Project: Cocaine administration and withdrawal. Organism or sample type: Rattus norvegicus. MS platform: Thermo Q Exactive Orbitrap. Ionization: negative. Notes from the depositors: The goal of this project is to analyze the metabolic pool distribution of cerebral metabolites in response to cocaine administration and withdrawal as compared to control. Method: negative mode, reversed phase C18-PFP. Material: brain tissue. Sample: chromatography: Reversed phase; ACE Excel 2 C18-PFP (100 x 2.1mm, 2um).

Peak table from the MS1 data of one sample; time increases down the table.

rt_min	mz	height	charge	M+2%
5.96	923.8	1.3e4	-	-
5.96	736.5	1.1e4	-	-
5.96	976.6	1.0e4	-	-
5.96	183.1	7.9e3	-	-
5.96	627.9	5.9e3	-	-
5.96	754.7	4.3e4	-	-
5.96	405.4	3.1e4	-	-
5.96	789.6	3.1e4	-	-
5.96	335.3	2.4e4	-	-
5.96	927.6	2.3e4	-	-
5.96	637.0	2.0e4	-	-
5.96	273.3	2.0e4	-	-
5.96	719.6	1.7e4	-	-
5.96	763.7	1.7e4	-	-
5.96	834.6	1.4e4	-	-
5.96	461.4	1.4e4	-	-
5.96	475.4	1.4e4	-	-
5.96	437.2	1.3e4	-	-
5.96	914.6	1.2e4	-	-
5.96	730.7	1.1e4	-	-
5.96	771.7	1.1e4	-	-
5.96	769.7	1.1e4	-	-
5.96	961.6	9.8e3	1	-
5.96	785.6	9.0e3	-	-
5.96	951.8	8.9e3	-	-
5.96	988.5	6.8e3	-	-
5.96	613.4	6.8e3	-	-
5.96	87.0	6.8e3	-	-
5.96	295.3	5.9e3	-	-
5.97	829.4	2.3e4	-	-
5.97	843.3	2.3e4	-	-
5.97	389.2	1.9e4	-	-
5.97	825.0	1.7e4	-	-
5.97	269.3	1.6e4	-	-
5.97	837.9	1.5e4	-	-
5.97	916.4	1.5e4	-	-
5.97	905.3	1.4e4	-	-
5.97	932.4	1.3e4	-	-
5.97	930.3	1.3e4	-	-
5.97	189.1	1.0e4	-	-
5.97	315.3	1.0e4	-	-
5.97	723.4	9.7e3	-	-
5.97	901.1	9.3e3	-	-
5.97	535.5	9.2e3	-	-
5.97	769.0	6.9e3	-	-
5.97	546.6	5.4e3	-	-
5.97	934.5	5.3e3	-	-
5.98	884.0	3.6e4	-	-
5.98	311.4	3.4e4	-	-
5.98	795.1	2.9e4	-	-
5.98	852.9	2.5e4	1	-
5.98	742.7	2.2e4	-	-
5.98	681.4	2.1e4	-	-
5.98	776.2	2.1e4	-	-
5.98	976.0	1.8e4	-	-
5.98	682.5	1.8e4	-	-
5.98	406.4	1.7e4	-	-
5.98	407.3	1.7e4	-	-
5.98	899.7	1.5e4	-	-
5.98	558.3	1.5e4	-	-
5.98	711.3	1.4e4	-	-
5.98	697.3	1.3e4	-	-
5.98	451.4	1.3e4	-	-
5.98	969.8	1.1e4	-	-
5.98	700.6	1.1e4	-	-
5.98	691.1	1.0e4	-	-
5.98	737.5	1.0e4	-	-
5.98	989.9	9.9e3	-	-
5.98	957.4	9.5e3	-	-
5.98	205.2	8.6e3	-	-
5.98	747.7	8.3e3	-	-
5.98	261.3	8.0e3	-	-
5.98	197.1	7.2e3	-	-
5.98	947.6	6.6e3	-	-
5.98	245.3	5.9e3	-	-
5.98	877.6	3.4e4	1	-
5.98	663.4	3.2e4	-	-
5.98	629.5	2.5e4	-	-
5.98	862.6	2.5e4	-	-
5.98	452.4	1.9e4	1	-
5.98	772.5	1.7e4	-	-
5.98	732.7	1.1e4	-	-
5.98	966.7	1.1e4	-	-
5.98	991.9	1.1e4	-	-
5.98	609.1	9.0e3	-	-
5.98	827.2	8.8e3	-	-
5.98	987.1	8.5e3	-	-
5.98	221.2	7.2e3	-	-
5.98	457.3	5.5e3	-	-
5.99	356.4	3.1e4	-	-
5.99	885.9	3.1e4	-	-
5.99	566.4	2.3e4	-	-
5.99	728.6	2.2e4	-	-
5.99	656.8	2.0e4	-	-
5.99	605.1	2.0e4	-	-
5.99	893.0	1.9e4	-	-
5.99	625.3	1.7e4	1	-
5.99	847.7	1.4e4	-	-
5.99	710.6	1.4e4	-	-
5.99	931.4	1.3e4	-	-
